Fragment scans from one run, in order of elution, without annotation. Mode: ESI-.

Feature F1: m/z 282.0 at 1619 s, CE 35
Abundant	235.9
Low abundance	245.9

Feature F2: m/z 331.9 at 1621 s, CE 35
Abundant	286.1
Less abundant	240.0
Low abundance	284.9 287.8 304.0

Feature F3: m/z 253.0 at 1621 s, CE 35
Abundant	207.1
Low abundance	209.1

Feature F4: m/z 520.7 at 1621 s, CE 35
Abundant	416.3 452.8 457.2 477.0 498.5 501.1 503.1 511.8
Less abundant	473.9 497.9

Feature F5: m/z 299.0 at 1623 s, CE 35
Abundant	253.1

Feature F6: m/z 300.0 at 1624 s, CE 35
Abundant	254.0
Low abundance	207.0 232.0 256.1 264.1 270.2 282.0

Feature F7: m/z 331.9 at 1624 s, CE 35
Abundant	286.0
Less abundant	239.9
Low abundance	160.8 186.0 210.8 225.2 243.8 257.9 286.9 288.0 294.0 302.3 310.6 314.0

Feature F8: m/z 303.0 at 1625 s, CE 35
Abundant	257.0
Low abundance	255.1 258.9 285.1

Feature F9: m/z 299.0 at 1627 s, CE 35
Abundant	253.0
Low abundance	206.9

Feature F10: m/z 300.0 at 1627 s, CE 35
Abundant	254.1
Less abundant	253.5 281.9
Low abundance	232.0 237.3 256.0 262.1 263.9

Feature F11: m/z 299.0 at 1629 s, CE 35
Abundant	253.1

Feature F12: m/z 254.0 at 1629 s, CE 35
Abundant	208.1 217.9 236.0
Less abundant	207.2 210.0
Low abundance	153.0 180.1 216.0 226.2 237.0

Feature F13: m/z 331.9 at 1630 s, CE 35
Abundant	285.9
Less abundant	240.0 303.7 314.2
Low abundance	236.2 287.9 294.2 299.1 313.4

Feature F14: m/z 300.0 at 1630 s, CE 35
Abundant	254.2
Low abundance	231.9 253.1 255.2 256.0 282.2

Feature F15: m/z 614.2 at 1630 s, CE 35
Abundant	545.6 567.5 568.2 591.0
Less abundant	492.8 522.4 528.8 569.2 577.9 595.9 596.8
Low abundance	357.2

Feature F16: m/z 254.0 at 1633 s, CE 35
Abundant	208.0 236.0
Less abundant	207.1 218.0
Low abundance	210.1 239.2

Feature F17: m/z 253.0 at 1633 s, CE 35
Abundant	207.0

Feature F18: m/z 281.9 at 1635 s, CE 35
Abundant	235.9
Low abundance	237.9 264.1

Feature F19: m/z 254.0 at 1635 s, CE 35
Abundant	208.0 236.0
Less abundant	207.0 210.0 217.9
Low abundance	163.8 168.4 198.6 209.1 215.8 226.0 238.9

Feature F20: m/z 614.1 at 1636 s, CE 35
Abundant	329.9 546.0 567.9 595.2
Less abundant	499.8 569.7 578.2 586.9 591.1 595.9

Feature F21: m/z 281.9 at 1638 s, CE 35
Abundant	236.0
Low abundance	237.9 253.8 263.9

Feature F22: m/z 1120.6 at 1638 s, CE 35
Abundant	1052.3 1102.1

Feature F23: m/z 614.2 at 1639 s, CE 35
Abundant	507.0 524.9 551.0 554.1 567.7 581.8 596.2
Less abundant	253.4 540.2 570.7

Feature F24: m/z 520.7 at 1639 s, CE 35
Abundant	502.1 502.9
Less abundant	425.2 453.2 474.8 476.0 476.9 503.7
Low abundance	411.1 431.5

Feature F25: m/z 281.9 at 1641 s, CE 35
Abundant	236.0
Low abundance	238.1 246.0 253.9 263.9

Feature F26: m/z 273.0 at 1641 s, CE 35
Abundant	227.0
Low abundance	181.1 228.9 255.1

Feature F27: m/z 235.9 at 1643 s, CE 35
Abundant	145.9 191.9
Less abundant	147.8 220.9
Low abundance	190.2 218.1

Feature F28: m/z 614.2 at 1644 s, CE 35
Abundant	502.0 522.1 569.7 581.4 595.8
Less abundant	567.6 568.8

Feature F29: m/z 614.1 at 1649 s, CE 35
Abundant	497.4 523.9 529.8 568.3 585.2 590.8
Less abundant	518.1 525.4 526.9 541.3 545.8 570.2 582.0 586.0 605.4

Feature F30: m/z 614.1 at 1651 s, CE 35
Abundant	525.8 568.0 595.9
Less abundant	569.8 578.1 583.3 613.9

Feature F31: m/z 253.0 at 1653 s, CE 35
Abundant	207.0

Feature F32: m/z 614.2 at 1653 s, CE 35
Abundant	569.3 569.9 611.9
Less abundant	525.1 526.0 527.0 545.7 553.0 567.6 614.5
Low abundance	517.9 523.9

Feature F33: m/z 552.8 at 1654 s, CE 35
Abundant	535.0
Less abundant	332.9 436.2 437.2 488.2 506.7 529.4
Low abundance	453.0 474.0 478.7 490.7 496.9 552.7

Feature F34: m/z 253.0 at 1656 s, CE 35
Abundant	207.1
Low abundance	209.1

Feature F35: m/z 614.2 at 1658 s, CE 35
Abundant	499.0 570.3 574.4 590.7 595.6 605.1
Less abundant	598.9
Low abundance	569.0

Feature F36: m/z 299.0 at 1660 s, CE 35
Abundant	253.0
Low abundance	255.0 281.0

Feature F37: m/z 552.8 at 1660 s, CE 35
Abundant	467.0 534.8 543.2
Less abundant	295.4 336.5 462.2 478.8 484.7 506.8 536.7 538.3 553.0
Low abundance	493.8

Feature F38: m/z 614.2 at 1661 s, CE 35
Abundant	547.5 568.6 596.1 599.8 605.9 614.5
Less abundant	546.8 552.0 553.1 567.9 577.6 598.7

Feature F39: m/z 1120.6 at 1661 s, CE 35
Abundant	1115.7

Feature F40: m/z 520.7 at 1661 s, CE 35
Abundant	429.9 453.0 475.1 476.1 489.9 502.0 511.5 512.4 520.9
Less abundant	389.0 492.6 502.9

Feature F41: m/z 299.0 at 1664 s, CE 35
Abundant	253.1
Low abundance	281.0

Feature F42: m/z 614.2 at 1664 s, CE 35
Abundant	518.0 524.8 549.9 567.8 596.9 606.3
Less abundant	443.0 568.4 595.7 599.1

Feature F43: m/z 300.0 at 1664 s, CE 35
Abundant	254.1
Less abundant	253.1 282.0
Low abundance	194.2 213.1 231.9 255.3 256.0 284.0 285.1 286.0

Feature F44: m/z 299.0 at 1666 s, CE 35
Abundant	253.0
Low abundance	254.9

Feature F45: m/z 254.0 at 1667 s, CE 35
Abundant	208.0 218.0 235.9
Less abundant	207.0 210.1
Low abundance	164.1 185.0 192.0 209.0 215.9 223.9 240.0

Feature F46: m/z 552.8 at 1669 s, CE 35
Abundant	506.8 535.0 535.9
Less abundant	462.8 495.9

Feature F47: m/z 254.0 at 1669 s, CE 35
Abundant	207.2 208.0 217.9 236.0
Low abundance	145.9 169.1 181.8 216.1 227.1 253.7

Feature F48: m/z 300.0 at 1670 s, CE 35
Abundant	254.0
Less abundant	253.1 255.8
Low abundance	176.9 207.1 232.2 264.0 271.3 281.9

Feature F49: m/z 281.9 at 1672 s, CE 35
Abundant	235.9
Low abundance	237.7 245.9 263.9

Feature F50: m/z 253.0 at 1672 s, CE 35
Abundant	207.1
Low abundance	209.1 235.1

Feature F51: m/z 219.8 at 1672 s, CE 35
Abundant	201.3 201.9
Less abundant	176.0 181.9 205.0
Low abundance	159.7 173.0 184.0 204.2 219.7

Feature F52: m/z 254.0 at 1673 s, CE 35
Abundant	207.2 208.1 236.0
Less abundant	210.0 217.9
Low abundance	209.0 224.0 233.8

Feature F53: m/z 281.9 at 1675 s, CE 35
Abundant	236.0
Low abundance	238.1 253.6 263.9

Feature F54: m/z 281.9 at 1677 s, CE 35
Abundant	236.0
Low abundance	237.9 245.8 254.1 263.7

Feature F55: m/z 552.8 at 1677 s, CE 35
Abundant	420.8 534.9 544.0 545.5
Less abundant	407.2 506.0 506.9 552.7

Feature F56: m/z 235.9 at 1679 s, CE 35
Abundant	145.9 191.8
Less abundant	220.9
Low abundance	147.9 207.2 218.2

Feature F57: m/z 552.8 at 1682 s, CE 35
Abundant	506.9 509.1 520.1 534.2 535.0 536.9 542.5
Less abundant	407.0 429.1 438.8 468.8 495.2 544.8 552.6

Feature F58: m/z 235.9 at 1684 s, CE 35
Abundant	145.9 191.8
Less abundant	221.0
Low abundance	147.8 163.7

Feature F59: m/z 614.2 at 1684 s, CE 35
Abundant	567.9 591.1 595.8 606.4
Less abundant	471.2 518.3 547.1 555.8 571.9 592.6 595.1 596.9
Low abundance	569.0 588.7

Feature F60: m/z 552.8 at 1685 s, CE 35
Abundant	279.3 476.9 493.0 506.2 508.2 521.0 530.9 537.3 544.2
Less abundant	433.5 482.7 506.8 516.7 535.2

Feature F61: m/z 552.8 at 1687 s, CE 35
Abundant	420.2 517.0 534.2 535.4
Less abundant	480.3 507.2

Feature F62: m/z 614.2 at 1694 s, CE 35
Abundant	546.2 550.7 571.0 590.9 591.8 595.9 605.8 607.2
Less abundant	528.8 540.7 567.9 569.8 578.3 596.6 604.5

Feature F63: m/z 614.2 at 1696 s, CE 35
Abundant	539.7 553.3 571.6 596.1 606.9
Less abundant	357.8 445.3 529.0 567.8 568.6 605.1 614.4
Low abundance	578.0

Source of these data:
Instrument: LTQ-FT (Thermo Fisher Scientific)
Sample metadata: a blank or control run
Project: LC-MS analysis of parsley
